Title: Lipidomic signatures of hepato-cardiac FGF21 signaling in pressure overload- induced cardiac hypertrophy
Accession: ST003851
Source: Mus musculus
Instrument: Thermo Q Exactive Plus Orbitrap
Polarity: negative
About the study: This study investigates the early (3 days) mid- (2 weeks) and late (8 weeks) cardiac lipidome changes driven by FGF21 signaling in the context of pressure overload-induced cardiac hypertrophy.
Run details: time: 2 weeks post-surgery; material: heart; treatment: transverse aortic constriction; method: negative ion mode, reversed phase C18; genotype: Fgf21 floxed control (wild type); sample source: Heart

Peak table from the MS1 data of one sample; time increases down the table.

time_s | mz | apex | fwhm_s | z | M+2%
825 | 774.546 | 6.9e4 | 13 | - | -
825 | 565.012 | 6.9e4 | 65 | - | -
825 | 657.057 | 6.8e4 | 47 | - | -
825 | 277.011 | 6.5e4 | 26 | - | -
825 | 274.996 | 6.5e4 | 104 | - | -
826 | 874.634 | 1.4e5 | 4 | - | -
826 | 948.672 | 1.3e5 | 3 | 1 | -
826 | 198.863 | 1.2e5 | 8 | - | -
826 | 315.008 | 7.9e4 | 70 | - | -
826 | 207.004 | 7.4e4 | 141 | - | -
826 | 279.006 | 7.1e4 | 32 | - | -
826 | 411.009 | 6.7e4 | 14 | - | -
826 | 295.001 | 6.7e4 | 78 | - | -
826 | 982.606 | 6.6e4 | 3 | - | -
826 | 208.984 | 6.4e4 | 95 | - | -
827 | 212.910 | 2.7e5 | 15 | - | -
827 | 1004.727 | 1.9e5 | 3 | 1 | -
827 | 192.988 | 1.2e5 | 193 | - | -
827 | 321.018 | 9.7e4 | 18 | - | -
827 | 792.593 | 9.6e4 | 3 | - | -
827 | 268.986 | 8.8e4 | 67 | - | -
827 | 215.845 | 8.4e4 | 9 | - | -
827 | 879.596 | 7.2e4 | 30 | - | -
828 | 907.695 | 1.4e5 | 7 | 1 | -
828 | 401.042 | 8.3e4 | 73 | - | -
828 | 236.995 | 6.9e4 | 95 | - | -
828 | 339.009 | 9.1e4 | 82 | - | -
828 | 245.004 | 7.9e4 | 4 | - | -
830 | 209.004 | 1.3e5 | 32 | - | -
830 | 1048.739 | 1.1e5 | 4 | - | -
830 | 413.006 | 7.0e4 | 17 | - | -
830 | 677.546 | 6.5e4 | 5 | - | -
831 | 835.648 | 3.6e5 | 7 | 1 | 35
831 | 877.703 | 3.5e5 | 5 | 1 | -
831 | 913.663 | 3.4e5 | 6 | 1 | 18
831 | 862.666 | 3.2e5 | 7 | 1 | 20
831 | 785.659 | 2.8e5 | 5 | 1 | 25
831 | 874.656 | 2.4e5 | 10 | - | -
831 | 782.607 | 7.9e4 | 10 | - | -
831 | 626.548 | 7.5e4 | 25 | - | -
831 | 379.021 | 6.4e4 | 59 | - | -
831 | 856.624 | 3.3e5 | 4 | 1 | -
831 | 848.639 | 1.5e5 | 7 | 1 | -
831 | 1074.755 | 9.9e4 | 3 | - | -
832 | 399.027 | 7.3e4 | 54 | - | -
832 | 975.635 | 7.1e4 | 5 | - | -
832 | 598.517 | 6.4e4 | 6 | 2 | -
833 | 669.580 | 1.9e5 | 4 | - | -
833 | 657.580 | 1.3e5 | 3 | - | -
833 | 800.609 | 1.2e5 | 4 | - | -
833 | 754.566 | 3.0e5 | 4 | 1 | -
833 | 875.659 | 1.3e5 | 10 | - | -
833 | 1024.740 | 1.2e5 | 6 | 1 | -
833 | 320.998 | 7.8e4 | 59 | - | -
833 | 768.592 | 6.9e4 | 3 | - | -
834 | 751.567 | 2.8e5 | 8 | 1 | 19
834 | 1050.755 | 1.1e5 | 4 | 1 | -
835 | 1180.796 | 3.0e5 | 4 | 1 | -
835 | 198.941 | 1.7e5 | 96 | - | -
835 | 212.997 | 7.0e4 | 10 | - | -
836 | 858.625 | 1.4e5 | 15 | 1 | -
836 | 830.674 | 1.2e5 | 3 | - | -
836 | 757.623 | 1.1e5 | 4 | - | -
836 | 727.622 | 9.2e4 | 4 | - | -
836 | 277.875 | 6.6e4 | 10 | - | -
837 | 340.941 | 7.4e4 | 11 | - | -
838 | 760.588 | 7.6e4 | 3 | - | -
839 | 243.899 | 3.1e5 | 10 | - | -
839 | 642.561 | 2.9e5 | 3 | - | -
839 | 786.603 | 2.8e5 | 7 | 1 | -
839 | 820.645 | 2.6e5 | 9 | 1 | -
839 | 808.624 | 2.1e5 | 4 | 1 | -
839 | 720.577 | 1.9e5 | 3 | - | -
839 | 244.897 | 1.5e5 | 10 | - | -
839 | 245.895 | 1.2e5 | 10 | - | -
839 | 190.858 | 1.0e5 | 10 | - | -
839 | 701.606 | 9.1e4 | 8 | - | -
839 | 848.619 | 8.9e4 | 4 | - | -
839 | 192.855 | 7.0e4 | 10 | - | -
839 | 171.884 | 6.4e4 | 6 | - | -
840 | 846.661 | 1.8e5 | 9 | 1 | -
840 | 243.953 | 1.5e5 | 11 | - | -
840 | 217.878 | 1.1e5 | 9 | - | -
841 | 198.864 | 2.7e5 | 11 | - | -
841 | 799.596 | 2.1e5 | 6 | 1 | -
841 | 199.850 | 1.7e5 | 11 | - | -
841 | 215.845 | 1.6e5 | 13 | - | -
841 | 401.881 | 1.0e5 | 11 | - | -
841 | 812.619 | 8.2e4 | 5 | - | -
841 | 245.004 | 8.1e4 | 4 | - | -
842 | 782.608 | 2.3e5 | 8 | 1 | -
842 | 824.620 | 1.9e5 | 3 | 1 | -
842 | 259.901 | 1.9e5 | 11 | - | -
842 | 1056.738 | 1.3e5 | 4 | - | -
842 | 1055.734 | 1.2e5 | 4 | - | -
842 | 219.832 | 9.7e4 | 11 | - | -
842 | 256.906 | 9.4e4 | 10 | - | -
842 | 161.912 | 7.3e4 | 10 | - | -
842 | 159.893 | 7.0e4 | 77 | - | -
842 | 893.668 | 3.0e5 | 3 | 1 | -
842 | 832.625 | 2.1e5 | 5 | 1 | -
842 | 818.599 | 1.8e5 | 3 | - | -
843 | 182.986 | 6.5e4 | 105 | - | -
844 | 806.608 | 3.6e5 | 4 | 1 | -
844 | 962.687 | 2.6e5 | 6 | 1 | 20
844 | 900.671 | 2.1e5 | 5 | 1 | -
844 | 790.588 | 1.7e5 | 4 | - | -
844 | 202.856 | 1.4e5 | 10 | - | -
844 | 862.634 | 7.7e4 | 4 | - | -
844 | 305.003 | 6.7e4 | 24 | - | -
845 | 746.593 | 2.9e5 | 5 | 1 | -
845 | 1018.743 | 2.8e5 | 3 | 1 | -
845 | 848.696 | 2.5e5 | 5 | 1 | -
845 | 670.573 | 1.3e5 | 3 | - | -
845 | 691.568 | 1.1e5 | 6 | 1 | -
845 | 391.002 | 1.0e5 | 51 | - | -
845 | 245.004 | 7.8e4 | 9 | - | -
845 | 732.593 | 1.3e5 | 5 | 1 | -
846 | 615.046 | 6.9e4 | 56 | - | -
847 | 340.860 | 8.7e4 | 11 | - | -
848 | 758.608 | 3.6e5 | 6 | 1 | -
848 | 200.939 | 1.2e5 | 85 | - | -
848 | 913.642 | 7.2e4 | 3 | - | -
848 | 677.546 | 7.0e4 | 5 | - | -
849 | 876.682 | 3.6e5 | 6 | 1 | 20
849 | 799.673 | 3.1e5 | 5 | 1 | -
849 | 808.624 | 2.3e5 | 5 | 1 | -
849 | 728.642 | 1.4e5 | 3 | - | -
849 | 634.562 | 9.7e4 | 8 | - | -
849 | 385.011 | 7.7e4 | 55 | - | -
849 | 675.047 | 7.3e4 | 42 | - | -
849 | 435.008 | 6.9e4 | 42 | - | -
849 | 665.044 | 6.7e4 | 88 | - | -
849 | 381.000 | 6.5e4 | 46 | - | -
849 | 449.023 | 6.5e4 | 47 | - | -
849 | 1000.739 | 2.9e5 | 4 | 1 | -
849 | 812.620 | 2.1e5 | 5 | 1 | -
849 | 186.998 | 1.2e5 | 39 | - | -
849 | 519.027 | 1.0e5 | 161 | - | -
849 | 212.997 | 7.7e4 | 13 | - | -
849 | 421.012 | 6.5e4 | 43 | - | -
850 | 714.609 | 1.1e5 | 3 | - | -
850 | 611.565 | 7.3e4 | 14 | - | -
850 | 555.009 | 6.8e4 | 20 | - | -
852 | 1026.755 | 1.8e5 | 7 | 1 | 33
852 | 654.605 | 8.6e4 | 4 | - | -
854 | 872.640 | 2.9e5 | 15 | 1 | -
854 | 771.639 | 1.9e5 | 5 | 1 | -
854 | 1033.749 | 9.2e4 | 5 | 1 | -
854 | 245.004 | 7.3e4 | 14 | - | -
854 | 281.006 | 6.5e4 | 62 | - | -
854 | 643.041 | 6.3e4 | 61 | - | -
854 | 804.604 | 2.1e5 | 4 | - | -
854 | 938.687 | 1.8e5 | 7 | 1 | -
854 | 226.994 | 1.5e5 | 96 | - | -
854 | 483.046 | 8.0e4 | 62 | - | -
854 | 257.005 | 7.7e4 | 46 | - | -
854 | 445.012 | 6.5e4 | 35 | - | -
854 | 335.014 | 6.4e4 | 72 | - | -
856 | 156.980 | 3.2e5 | 40 | - | -
856 | 812.608 | 1.8e5 | 5 | 1 | -
856 | 273.017 | 1.3e5 | 65 | - | -
856 | 413.026 | 7.5e4 | 21 | - | -
856 | 190.993 | 7.2e4 | 40 | - | -
856 | 587.015 | 6.9e4 | 87 | - | -
856 | 307.003 | 6.6e4 | 40 | - | -
856 | 577.049 | 6.4e4 | 13 | - | -
857 | 778.588 | 3.3e5 | 4 | 1 | -
857 | 620.601 | 2.7e5 | 4 | - | -
857 | 1076.769 | 2.2e5 | 5 | 1 | -
857 | 620.590 | 1.7e5 | 5 | - | -
857 | 291.008 | 1.6e5 | 83 | - | -
857 | 784.623 | 1.4e5 | 5 | - | -
857 | 200.997 | 1.3e5 | 229 | - | -
857 | 194.988 | 1.1e5 | 19 | - | -
857 | 162.998 | 9.5e4 | 66 | - | -
857 | 353.005 | 8.4e4 | 30 | - | -
857 | 216.992 | 8.1e4 | 27 | - | -
857 | 403.002 | 7.9e4 | 9 | - | -
857 | 545.043 | 6.8e4 | 30 | - | -
857 | 363.010 | 6.7e4 | 35 | - | -
857 | 350.989 | 6.7e4 | 80 | - | -
857 | 830.593 | 6.4e4 | 50 | - | -
858 | 341.004 | 1.4e5 | 34 | - | -
858 | 720.555 | 1.1e5 | 4 | - | -
858 | 913.608 | 9.8e4 | 3 | - | -
858 | 455.014 | 9.4e4 | 259 | - | -
858 | 212.997 | 9.1e4 | 7 | - | -
858 | 353.025 | 8.1e4 | 74 | - | -
858 | 223.019 | 8.0e4 | 70 | - | -
858 | 287.013 | 7.6e4 | 53 | - | -
858 | 597.056 | 7.5e4 | 27 | - | -
858 | 467.014 | 7.3e4 | 53 | - | -
858 | 846.660 | 2.9e5 | 4 | - | -
858 | 1052.771 | 2.3e5 | 7 | 1 | 33
858 | 924.677 | 1.2e5 | 3 | - | -
858 | 308.998 | 1.0e5 | 63 | - | -
859 | 718.636 | 1.9e5 | 3 | 1 | -
859 | 654.606 | 9.8e4 | 3 | - | -
859 | 527.035 | 6.9e4 | 43 | - | -
860 | 876.651 | 3.2e5 | 4 | 1 | -
860 | 389.006 | 6.3e4 | 39 | - | -
861 | 1057.749 | 3.1e5 | 4 | 1 | 28
861 | 212.997 | 7.2e4 | 8 | - | -
862 | 760.608 | 3.2e5 | 4 | 1 | -
862 | 684.588 | 1.5e5 | 3 | - | -
862 | 714.609 | 1.1e5 | 3 | - | -
862 | 862.712 | 3.6e5 | 6 | 1 | -
862 | 804.604 | 1.6e5 | 4 | - | -
862 | 565.049 | 7.5e4 | 100 | - | -
863 | 857.677 | 1.3e5 | 19 | - | -
863 | 481.030 | 6.4e4 | 48 | - | -
864 | 403.002 | 6.5e4 | 13 | - | -
864 | 984.744 | 1.5e5 | 6 | 1 | -
864 | 245.004 | 6.8e4 | 8 | - | -
865 | 202.939 | 2.4e5 | 91 | - | -
865 | 453.018 | 6.9e4 | 103 | - | -
866 | 203.940 | 1.1e5 | 119 | - | -
866 | 858.680 | 6.6e4 | 22 | - | -
867 | 876.671 | 1.0e5 | 7 | 1 | -
868 | 808.615 | 1.9e5 | 3 | 1 | -
869 | 782.599 | 2.3e5 | 3 | 1 | -
869 | 685.611 | 7.2e4 | 3 | - | -
870 | 902.688 | 1.0e5 | 10 | 1 | -
870 | 858.705 | 1.0e5 | 3 | - | -
871 | 198.904 | 8.5e4 | 9 | - | -
872 | 820.614 | 1.6e5 | 4 | 1 | -
873 | 827.626 | 1.6e5 | 5 | 1 | -
873 | 852.650 | 2.5e5 | 6 | 1 | -
873 | 748.608 | 2.3e5 | 4 | - | -
873 | 792.603 | 1.4e5 | 4 | - | -
874 | 870.705 | 2.8e5 | 4 | - | -
874 | 171.884 | 2.3e5 | 20 | - | -
874 | 784.624 | 2.1e5 | 8 | 1 | -
874 | 183.926 | 2.0e5 | 6 | - | -
874 | 219.875 | 1.8e5 | 21 | - | -
874 | 293.176 | 1.6e5 | 8 | - | -
874 | 694.636 | 1.2e5 | 4 | - | -
874 | 758.608 | 1.0e5 | 7 | 1 | -
874 | 189.860 | 7.5e4 | 8 | - | -
874 | 481.333 | 7.0e4 | 5 | - | -
875 | 202.856 | 3.5e5 | 10 | - | -
875 | 161.912 | 3.0e5 | 6 | - | -
875 | 222.884 | 2.9e5 | 7 | - | -
875 | 341.858 | 2.9e5 | 6 | - | -
875 | 168.835 | 2.7e5 | 6 | - | -
875 | 301.956 | 2.7e5 | 7 | 1 | -
875 | 342.856 | 2.4e5 | 6 | - | -
875 | 192.928 | 2.3e5 | 55 | - | -
875 | 172.829 | 1.9e5 | 7 | - | -
875 | 609.558 | 1.3e5 | 7 | 1 | -
875 | 244.953 | 1.2e5 | 5 | - | -
875 | 156.897 | 8.8e4 | 7 | - | -
875 | 177.948 | 8.4e4 | 4 | - | -
875 | 172.831 | 7.6e4 | 5 | - | -
875 | 199.864 | 7.6e4 | 10 | - | -
875 | 379.269 | 7.3e4 | 6 | - | -
875 | 671.467 | 6.5e4 | 24 | - | -
875 | 174.827 | 6.3e4 | 4 | - | -
877 | 1054.786 | 3.5e5 | 5 | 1 | 19
877 | 277.875 | 3.1e5 | 13 | 1 | 27
877 | 637.590 | 2.8e5 | 7 | 1 | -
877 | 340.941 | 2.4e5 | 7 | 1 | -
877 | 216.880 | 2.3e5 | 10 | - | -
877 | 217.900 | 2.3e5 | 5 | - | -
877 | 153.867 | 2.2e5 | 5 | - | -
877 | 1035.765 | 2.0e5 | 6 | 1 | 30
877 | 256.906 | 2.0e5 | 12 | - | -
877 | 167.833 | 1.6e5 | 5 | - | -
877 | 197.851 | 1.6e5 | 9 | - | -
877 | 183.897 | 1.5e5 | 5 | - | -
877 | 581.527 | 1.5e5 | 6 | - | -
877 | 155.864 | 1.5e5 | 5 | - | -
877 | 221.829 | 1.5e5 | 14 | - | -
877 | 340.860 | 1.5e5 | 5 | - | -
877 | 307.904 | 1.4e5 | 8 | - | -
877 | 343.853 | 1.3e5 | 6 | - | -
877 | 195.854 | 1.2e5 | 9 | - | -
877 | 194.852 | 1.1e5 | 7 | - | -
877 | 287.904 | 1.0e5 | 15 | - | -
877 | 210.916 | 9.7e4 | 8 | - | -
877 | 209.822 | 9.6e4 | 14 | - | -
877 | 216.846 | 8.7e4 | 10 | - | -
877 | 280.914 | 8.7e4 | 8 | - | -
877 | 242.176 | 8.1e4 | 14 | - | -
877 | 213.910 | 7.4e4 | 22 | - | -
877 | 201.112 | 6.6e4 | 12 | - | -
877 | 157.900 | 6.6e4 | 21 | - | -
878 | 220.832 | 1.3e5 | 11 | - | -
878 | 173.881 | 7.5e4 | 11 | - | -
878 | 244.917 | 6.6e4 | 25 | - | -
878 | 226.909 | 6.4e4 | 30 | - | -
878 | 218.875 | 6.3e4 | 17 | - | -
880 | 198.904 | 1.1e5 | 14 | - | -
880 | 283.782 | 9.6e4 | 21 | - | -
880 | 339.789 | 6.9e4 | 9 | - | -
881 | 314.866 | 1.2e5 | 13 | - | -
881 | 878.666 | 1.2e5 | 4 | 1 | -
881 | 341.885 | 8.2e4 | 22 | - | -
883 | 763.605 | 1.4e5 | 4 | 1 | -
884 | 204.940 | 2.7e5 | 119 | - | -
884 | 201.940 | 1.8e5 | 118 | - | -
884 | 1004.771 | 1.3e5 | 5 | 1 | -
884 | 399.887 | 6.5e4 | 26 | - | -
884 | 887.724 | 2.2e5 | 7 | 1 | 16
884 | 891.691 | 1.8e5 | 7 | 1 | -
885 | 218.988 | 1.2e5 | 19 | - | -
885 | 212.997 | 7.2e4 | 4 | - | -
886 | 682.637 | 2.8e5 | 4 | 1 | -
886 | 796.614 | 7.9e4 | 4 | - | -
886 | 890.687 | 3.0e5 | 9 | - | -
886 | 779.599 | 2.6e5 | 7 | 1 | 15
887 | 199.850 | 2.8e5 | 5 | - | -
887 | 207.138 | 9.3e4 | 95 | - | -
887 | 652.626 | 7.5e4 | 3 | - | -
888 | 720.652 | 1.7e5 | 4 | 1 | -
889 | 1467.935 | 8.6e4 | 5 | 1 | -
889 | 245.004 | 6.5e4 | 15 | - | -
889 | 977.580 | 8.3e4 | 4 | - | -
889 | 928.575 | 7.4e4 | 4 | 1 | -
889 | 726.663 | 6.3e4 | 3 | - | -
890 | 1012.774 | 2.0e5 | 7 | 1 | -
890 | 212.997 | 8.1e4 | 12 | - | -
890 | 762.624 | 3.6e5 | 3 | 1 | -
890 | 806.619 | 2.2e5 | 3 | 1 | -
890 | 648.634 | 1.2e5 | 4 | - | -
890 | 230.988 | 8.1e4 | 31 | - | -
890 | 766.566 | 7.5e4 | 3 | - | -
890 | 269.002 | 6.7e4 | 12 | - | -
890 | 545.026 | 6.6e4 | 12 | - | -
890 | 483.046 | 6.3e4 | 18 | - | -
891 | 748.587 | 1.8e5 | 4 | 1 | -
891 | 648.622 | 1.6e5 | 4 | - | -
891 | 1028.770 | 1.3e5 | 5 | 1 | -
891 | 421.012 | 7.4e4 | 20 | - | -
891 | 577.032 | 6.7e4 | 25 | - | -
891 | 336.994 | 6.7e4 | 17 | - | -
891 | 289.012 | 6.4e4 | 43 | - | -
891 | 678.641 | 6.4e4 | 3 | - | -
892 | 985.749 | 1.1e5 | 5 | 1 | -
892 | 220.984 | 7.0e4 | 22 | - | -
892 | 609.558 | 1.3e5 | 9 | - | -
892 | 1038.788 | 7.4e4 | 12 | 1 | -
893 | 473.283 | 1.5e5 | 7 | - | -
893 | 682.637 | 1.3e5 | 3 | 1 | -
894 | 581.527 | 1.5e5 | 8 | - | -
894 | 742.640 | 7.2e4 | 3 | - | -
895 | 720.653 | 2.5e5 | 3 | 1 | -
896 | 817.652 | 6.4e4 | 2 | 1 | -
897 | 1011.765 | 1.1e5 | 10 | - | -
898 | 234.820 | 8.7e4 | 16 | - | -
898 | 153.867 | 8.4e4 | 7 | - | -
899 | 243.953 | 1.3e5 | 3 | - | -
899 | 163.839 | 9.7e4 | 3 | - | -
899 | 190.858 | 8.1e4 | 4 | - | -
899 | 165.836 | 8.1e4 | 3 | - | -
899 | 1037.781 | 7.0e4 | 7 | - | -
899 | 339.201 | 2.4e5 | 13 | 1 | -
899 | 1156.727 | 1.2e5 | 4 | 1 | 33
899 | 194.905 | 1.2e5 | 4 | - | -
899 | 1393.918 | 9.5e4 | 7 | 1 | 41
901 | 297.153 | 1.4e5 | 5 | - | -
901 | 759.480 | 1.0e5 | 5 | 2 | -
901 | 216.853 | 8.3e4 | 3 | - | -
901 | 1443.935 | 2.6e5 | 4 | 1 | -
901 | 1467.932 | 1.1e5 | 4 | 1 | -
903 | 722.472 | 1.7e5 | 6 | 2 | -
903 | 734.472 | 1.0e5 | 6 | 2 | -
905 | 842.665 | 7.6e4 | 5 | 1 | -
905 | 879.459 | 6.7e4 | 10 | - | -
908 | 779.581 | 2.2e5 | 4 | 1 | -
908 | 892.741 | 9.9e4 | 4 | 1 | -
908 | 1032.802 | 9.7e4 | 4 | 1 | -
909 | 1433.950 | 1.4e5 | 5 | 1 | 38
909 | 696.652 | 1.1e5 | 4 | 1 | -
910 | 772.487 | 2.1e5 | 6 | 2 | -
911 | 200.858 | 3.5e5 | 7 | - | -
911 | 258.901 | 1.1e5 | 7 | - | -
911 | 918.757 | 8.9e4 | 5 | 1 | -
911 | 218.988 | 7.8e4 | 12 | - | -
911 | 201.858 | 9.5e4 | 6 | - | -
913 | 1483.965 | 1.7e5 | 5 | 1 | 53
913 | 1040.806 | 1.1e5 | 4 | 1 | -
913 | 1443.933 | 7.0e4 | 4 | 1 | -
913 | 710.471 | 2.7e5 | 5 | 2 | -
915 | 1476.422 | 1.8e5 | 5 | 1 | 37
915 | 1013.779 | 9.6e4 | 6 | - | -
916 | 1432.935 | 9.7e4 | 4 | - | -
916 | 1418.921 | 8.7e4 | 4 | - | -
917 | 1476.924 | 2.0e5 | 6 | 1 | -
917 | 710.667 | 9.2e4 | 4 | - | -
919 | 1155.829 | 1.4e5 | 3 | - | -
919 | 1157.333 | 1.0e5 | 3 | - | -
920 | 1156.833 | 1.9e5 | 4 | - | -
920 | 695.466 | 8.2e4 | 10 | - | -
921 | 722.667 | 3.6e5 | 4 | 1 | -
922 | 1211.348 | 6.5e4 | 4 | - | -
922 | 220.887 | 3.6e5 | 4 | - | -
923 | 1409.950 | 1.5e5 | 5 | 1 | 50
925 | 162.892 | 6.7e4 | 11 | - | -
